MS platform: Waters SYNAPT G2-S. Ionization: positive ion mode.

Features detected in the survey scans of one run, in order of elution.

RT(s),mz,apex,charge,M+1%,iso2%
864,283.0113,4.6e2,-,-,-
864,224.1640,4.3e2,-,-,-
864,359.1235,3.7e2,-,-,-
864,590.2992,3.2e2,-,-,-
864,750.5162,3.1e2,-,-,-
864,197.1286,3.0e2,-,-,-
864,103.0752,2.9e2,-,-,-
868,195.0139,7.4e2,-,-,-
868,170.1293,4.4e2,-,-,-
868,177.1281,1.9e2,-,-,-
873,266.1599,7.9e2,-,-,-
873,375.0955,5.7e2,-,-,-
873,184.0752,3.4e2,-,-,-
873,125.1082,3.4e2,-,-,-
873,148.0973,2.7e2,-,-,-
876,307.0471,7.8e2,-,-,-
876,298.0226,6.4e2,-,-,-
876,181.9983,4.0e2,-,-,-
876,180.1013,3.8e2,-,-,-
876,120.1018,2.3e2,-,-,-
876,212.2006,2.0e2,-,-,-
881,265.0011,7.1e2,-,-,-
881,229.1555,6.1e2,-,-,-
881,239.1487,4.5e2,-,-,-
881,133.1016,4.1e2,-,-,-
881,231.2512,3.6e2,-,-,-
881,324.3267,3.4e2,-,-,-
881,122.0813,3.4e2,-,-,-
881,129.1024,2.8e2,-,-,-
881,241.9657,2.2e2,-,-,-
884,358.3071,6.1e2,-,-,-
884,248.1877,4.8e2,-,-,-
884,375.9989,3.8e2,-,-,-
884,445.2661,3.8e2,-,-,-
884,361.0219,3.5e2,-,-,-
884,178.1218,2.8e2,-,-,-
884,735.5102,2.4e2,-,-,-
888,228.0895,9.0e2,-,-,-
888,413.2620,5.1e2,-,-,-
888,135.0809,3.9e2,-,-,-
888,432.2768,3.4e2,-,-,-
888,502.2466,3.1e2,-,-,-
888,786.5908,3.0e2,-,-,-
888,313.1857,3.0e2,-,-,-
888,306.3091,2.8e2,-,-,-
888,163.9884,2.7e2,-,-,-
888,270.1366,2.3e2,-,-,-
888,199.9721,2.0e2,-,-,-
892,219.0504,6.7e2,-,-,-
892,457.2692,6.2e2,-,-,-
892,223.0431,4.7e2,-,-,-
892,125.0602,4.3e2,-,-,-
892,354.2841,3.7e2,-,-,-
892,136.0621,2.9e2,-,-,-
892,479.0493,2.7e2,-,-,-
892,419.0382,2.3e2,-,-,-
896,297.2165,7.7e2,-,-,-
896,316.9784,6.5e2,-,-,-
896,158.9586,6.4e2,-,-,-
896,415.2532,3.8e2,-,-,-
896,184.0725,3.6e2,-,-,-
896,198.9175,3.4e2,-,-,-
896,451.3649,3.4e2,-,-,-
896,164.0926,3.2e2,-,-,-
896,178.0038,2.9e2,-,-,-
901,240.2702,7.7e2,-,-,-
901,401.2365,6.6e2,-,-,-
901,216.9285,6.2e2,-,-,-
901,265.0362,5.8e2,-,-,-
901,268.9759,3.6e2,-,-,-
901,254.1400,3.5e2,-,-,-
901,441.2972,3.2e2,-,-,-
904,664.4596,8.5e2,-,-,-
904,371.3261,6.2e2,-,-,-
904,252.1722,5.0e2,-,-,-
904,351.0951,3.0e2,-,-,-
904,259.2821,2.9e2,-,-,-
904,286.3093,2.8e2,-,-,-
904,752.2363,2.2e2,-,-,-
909,251.0455,5.9e2,-,-,-
909,418.0473,4.6e2,-,-,-
909,189.1347,4.5e2,-,-,-
909,332.9538,4.1e2,-,-,-
909,180.1021,4.0e2,-,-,-
909,764.2012,3.5e2,-,-,-
909,161.0968,2.2e2,-,-,-
912,764.2230,5.6e2,-,-,-
912,153.8602,4.1e2,-,-,-
912,311.2021,3.3e2,-,-,-
916,143.0140,8.6e2,-,-,-
916,144.9822,7.5e2,-,-,-
916,358.2525,5.9e2,-,-,-
916,710.2093,4.5e2,-,-,-
916,170.1380,4.0e2,-,-,-
916,231.2514,3.8e2,-,-,-
916,170.1176,3.8e2,-,-,-
916,168.0480,3.1e2,-,-,-
921,146.9803,4.8e2,-,-,-
921,247.1801,3.7e2,-,-,-
921,701.4015,3.3e2,-,-,-
921,234.1858,3.0e2,-,-,-
924,235.9122,8.0e2,-,-,-
924,210.9909,6.0e2,-,-,-
924,792.6652,3.5e2,-,-,-
929,175.1321,3.7e2,-,-,-
929,801.2327,3.1e2,-,-,-
929,250.1790,2.8e2,-,-,-
932,775.6198,7.8e2,1,78,-
932,233.9143,6.5e2,-,-,-
932,286.9884,6.1e2,-,-,-
932,181.1589,5.5e2,-,-,-
932,268.9963,4.7e2,-,-,-
932,119.0878,4.1e2,-,-,-
932,200.1276,4.1e2,-,-,-
932,281.0144,3.9e2,-,-,-
932,651.1448,3.4e2,-,-,-
937,766.6919,8.3e2,1,39,-
937,839.6512,8.3e2,1,65,-
937,761.5972,7.9e2,-,-,-
937,489.0538,7.7e2,-,-,-
937,832.7301,7.4e2,1,81,-
937,372.0640,6.0e2,-,-,-
937,818.7173,5.7e2,-,-,-
937,280.0964,5.3e2,-,-,-
937,369.3863,4.2e2,-,-,-
937,402.9823,3.4e2,-,-,-
941,797.7286,9.3e2,-,-,-
941,813.6351,8.6e2,1,79,-
941,344.9922,6.8e2,-,-,-
941,764.2085,6.7e2,-,-,-
941,269.9758,6.5e2,-,-,-
941,799.6714,5.9e2,-,-,-
941,773.6594,5.9e2,-,-,-
941,839.7004,5.2e2,-,-,-
941,740.6729,4.7e2,-,-,-
941,509.4548,4.6e2,-,-,-
941,191.0547,4.4e2,-,-,-
941,549.4926,2.9e2,-,-,-
944,754.6891,6.8e2,-,-,-
944,325.9869,6.1e2,-,-,-
944,252.9395,4.9e2,-,-,-
944,280.1886,3.4e2,-,-,-
949,813.6900,8.8e2,1,64,-
949,841.7235,7.9e2,-,-,-
949,223.0270,6.5e2,-,-,-
949,787.6726,6.4e2,-,-,-
949,775.6079,4.2e2,-,-,-
949,723.5093,3.8e2,-,-,-
952,223.0636,8.7e2,-,-,-
952,283.0291,8.5e2,-,-,-
952,603.5336,7.9e2,-,-,-
952,211.9125,7.8e2,-,-,-
952,575.5024,7.3e2,-,-,-
952,601.5189,5.2e2,-,-,-
952,835.7315,4.4e2,-,-,-
957,430.0879,8.6e2,-,-,-
957,250.9409,7.2e2,-,-,-
957,565.5175,6.9e2,-,-,-
957,843.7307,6.3e2,-,-,-
957,191.0012,6.2e2,-,-,-
961,811.7650,7.6e2,-,-,-
961,192.9800,6.6e2,-,-,-
961,231.2497,6.5e2,-,-,-
961,270.9762,5.3e2,-,-,-
961,842.7256,4.3e2,-,-,-
961,170.1344,4.2e2,-,-,-
961,284.0480,3.4e2,-,-,-
966,668.6177,7.9e2,-,-,-
966,505.1042,6.8e2,-,-,-
966,267.9674,5.7e2,-,-,-
966,301.0036,5.0e2,-,-,-
969,120.9826,7.6e2,-,-,-
969,359.0087,6.0e2,-,-,-
969,207.1489,3.8e2,-,-,-
969,766.6776,3.2e2,-,-,-
973,504.1068,8.5e2,-,-,-
973,519.1363,8.3e2,-,-,-
973,265.0205,6.0e2,-,-,-
973,308.0253,5.9e2,-,-,-
973,237.2310,4.5e2,-,-,-
977,457.2709,6.7e2,-,-,-
977,307.2001,6.0e2,-,-,-
977,236.1649,4.7e2,-,-,-
977,792.7052,4.7e2,-,-,-
977,248.0581,4.6e2,-,-,-
977,579.5313,4.1e2,-,-,-
977,309.1876,4.1e2,-,-,-
977,523.6003,3.7e2,-,-,-
981,179.0353,4.7e2,-,-,-
981,651.1434,3.3e2,-,-,-
981,416.9793,3.1e2,-,-,-
986,358.0668,6.6e2,-,-,-
986,298.0464,6.5e2,-,-,-
986,750.5126,5.7e2,-,-,-
986,475.0051,4.3e2,-,-,-
986,783.7261,3.6e2,-,-,-
986,686.5497,3.0e2,-,-,-
989,512.4142,6.4e2,-,-,-
989,696.6484,5.7e2,-,-,-
989,787.5997,5.6e2,-,-,-
